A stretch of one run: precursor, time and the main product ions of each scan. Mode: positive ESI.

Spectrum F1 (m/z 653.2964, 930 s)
#m/z  intensidade
320.294  5
493.261  26
494.158  4
494.264  3
503.242  4
520.132  100
521.138  4
537.250  24
547.235  13
551.265  14
565.279  14
566.188  3
566.290  72
578.136  8
593.171  3
593.276  7
594.167  6
607.256  4

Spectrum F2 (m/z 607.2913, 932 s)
#m/z  intensidade
89.060  2
166.087  3
181.003  2
218.859  2
276.122  5
447.220  3
460.227  6
461.236  6
475.214  4
519.237  4
533.255  72
533.346  3
534.255  3
535.271  32
547.235  5
578.248  3
607.293  100

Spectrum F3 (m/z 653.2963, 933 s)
#m/z  intensidade
503.244  10
520.131  29
521.254  7
547.233  3
565.244  100
607.257  3

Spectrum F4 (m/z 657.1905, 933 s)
#m/z  intensidade
142.980  4
178.881  4
496.152  9
497.155  50
509.111  5
518.916  5
524.139  15
525.146  8
540.173  8
553.220  12
596.169  6
597.171  100
603.225  4

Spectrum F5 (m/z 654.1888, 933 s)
#m/z  intensidade
494.153  26
504.247  7
521.137  9
522.147  3
522.258  5
537.171  4
548.237  4
565.244  13
566.248  100
594.168  53
608.257  4

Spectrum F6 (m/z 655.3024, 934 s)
#m/z  intensidade
124.871  4
281.712  3
320.296  4
493.113  4
494.152  10
495.157  43
505.253  8
522.134  35
523.147  5
523.257  4
538.170  7
566.249  18
567.251  79
594.164  9
595.173  100
622.659  4

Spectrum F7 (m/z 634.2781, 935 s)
#m/z  intensidade
441.169  9
445.203  7
473.198  76
474.206  14
475.214  13
487.213  10
501.195  15
502.236  7
505.228  4
515.207  4
533.220  80
547.242  9
559.234  7
574.258  13
575.267  100
602.253  14
619.258  7
634.274  5

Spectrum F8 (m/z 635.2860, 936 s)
#m/z  intensidade
140.001  5
459.219  6
460.223  5
475.205  7
476.217  13
477.219  6
485.235  12
503.245  10
515.245  13
521.252  6
531.240  56
541.231  5
549.256  29
559.251  26
575.262  8
576.267  6
577.273  100
591.261  21

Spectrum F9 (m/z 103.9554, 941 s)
#m/z  intensidade
56.049  7
58.065  28
60.081  100
62.929  78

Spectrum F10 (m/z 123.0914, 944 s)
#m/z  intensidade
53.038  1
54.034  1
54.042  1
55.054  5
65.038  2
67.041  5
67.054  3
79.054  5
80.049  3
80.057  4
81.070  4
82.065  32
96.080  1
106.065  1
107.068  1
108.068  3
108.076  2
123.091  100

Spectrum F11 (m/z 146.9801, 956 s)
#m/z  intensidade
64.927  100
79.054  3
105.954  13
123.964  7

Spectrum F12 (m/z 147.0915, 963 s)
#m/z  intensidade
64.927  100
79.054  4
105.954  12
123.964  6
147.092  12

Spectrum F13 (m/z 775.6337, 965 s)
#m/z  intensidade
98.060  10
135.044  8
277.180  5
334.310  100
335.313  79
346.309  7
347.313  6
430.331  3
431.334  4
442.331  60
443.335  70

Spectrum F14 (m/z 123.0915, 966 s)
#m/z  intensidade
53.038  2
54.042  1
55.054  5
65.038  2
67.041  5
67.054  2
79.054  4
80.049  2
80.057  6
81.070  3
82.065  30
95.049  1
96.081  1
106.065  1
107.068  1
108.068  3
108.076  2
123.091  100

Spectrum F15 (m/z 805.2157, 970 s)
#m/z  intensidade
198.941  2
204.961  2
258.942  2
438.977  2
459.220  5
473.235  4
503.248  4
513.225  3
517.221  3
549.283  4
559.270  100
587.265  19
591.291  3
605.275  4
619.291  35
637.302  28

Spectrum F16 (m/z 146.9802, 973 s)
#m/z  intensidade
64.927  100
79.054  4
105.954  12
123.964  6

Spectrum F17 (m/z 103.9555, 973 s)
#m/z  intensidade
58.065  29
60.081  100
61.055  6
62.929  86

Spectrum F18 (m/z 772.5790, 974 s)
#m/z  intensidade
195.003  25
276.093  19
279.093  25
292.089  26
293.108  23
307.124  31
317.144  18
321.140  21
399.223  37
401.240  16
402.248  36
452.245  20
490.324  21
514.323  100
530.318  20
532.333  46
543.324  37
752.551  54

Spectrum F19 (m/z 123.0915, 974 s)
#m/z  intensidade
53.038  1
54.042  1
55.054  5
65.038  2
67.041  5
67.054  2
79.054  3
80.049  2
80.057  5
81.070  3
82.065  29
95.049  1
107.068  1
108.068  3
108.076  2
123.091  100

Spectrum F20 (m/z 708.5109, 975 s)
#m/z  intensidade
89.061  2
133.088  2
383.150  5
439.214  25
495.152  3
495.190  6
495.278  100
551.341  41
607.405  8

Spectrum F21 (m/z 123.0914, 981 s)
#m/z  intensidade
53.038  1
55.054  5
65.038  2
67.041  5
67.054  2
79.054  3
80.049  2
80.057  5
81.057  1
81.070  2
82.065  29
96.081  1
106.065  1
107.068  1
108.068  2
108.076  2
123.091  100

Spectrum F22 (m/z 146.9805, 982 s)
#m/z  intensidade
64.927  100
79.054  4
105.954  13
123.964  6

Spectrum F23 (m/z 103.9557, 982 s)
#m/z  intensidade
58.065  21
60.081  100
62.929  65
102.106  5

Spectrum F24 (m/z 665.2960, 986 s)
#m/z  intensidade
460.223  5
474.237  11
476.219  6
478.232  6
486.240  5
550.285  5
560.273  76
562.291  7
577.278  8
578.284  100
578.389  5
588.267  8
592.273  7
606.279  30
610.291  8
620.294  13
621.303  9
638.305  61

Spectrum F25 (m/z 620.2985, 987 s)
#m/z  intensidade
459.219  100
460.227  10
461.235  9
473.235  4
487.218  8
488.258  4
491.246  2
492.253  3
501.230  3
519.241  59
533.259  6
545.256  6
560.279  13
561.287  77
577.280  3
588.274  17
605.277  10
620.301  23

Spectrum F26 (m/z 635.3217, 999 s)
#m/z  intensidade
166.087  2
205.049  3
276.122  5
360.325  4
459.215  3
460.222  10
461.234  7
533.259  4
534.261  4
535.274  2
547.276  2
561.285  100
562.289  10
563.301  26
575.269  7
589.281  6
607.295  6
635.321  90

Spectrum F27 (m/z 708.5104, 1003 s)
#m/z  intensidade
89.061  4
133.088  2
383.147  5
439.211  25
495.146  2
495.188  3
495.273  100
551.337  44
607.400  7

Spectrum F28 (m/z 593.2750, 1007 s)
#m/z  intensidade
282.279  7
309.326  17
310.310  100
327.337  9
338.341  6
503.244  14
533.254  6
549.286  3
593.276  9

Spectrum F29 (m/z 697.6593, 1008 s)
#m/z  intensidade
98.054  3
98.062  22
99.065  5
140.110  3
336.284  4
336.334  57
337.265  3
337.287  6
337.337  100
338.289  3
338.340  46
362.294  2
362.350  42
363.273  3
363.298  6
363.353  89
364.300  3
364.357  50

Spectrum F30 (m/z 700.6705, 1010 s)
#m/z  intensidade
89.060  3
98.061  23
99.064  9
118.039  2
140.108  2
143.941  2
161.970  2
321.331  2
336.326  39
337.329  100
338.332  87
339.335  29
341.757  3
362.341  26
363.344  76
364.348  89
365.351  30

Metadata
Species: Piper
Mass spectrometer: Orbitrap ID-X
Study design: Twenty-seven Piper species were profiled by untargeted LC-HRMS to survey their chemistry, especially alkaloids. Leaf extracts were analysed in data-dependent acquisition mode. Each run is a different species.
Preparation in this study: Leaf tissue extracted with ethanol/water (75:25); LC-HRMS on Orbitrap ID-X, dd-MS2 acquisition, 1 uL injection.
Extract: ethanol/water 75:25
Method: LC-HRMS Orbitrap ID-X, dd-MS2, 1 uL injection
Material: leaf
Dataset: Piper Plants LC-HRMS Screening
Accession: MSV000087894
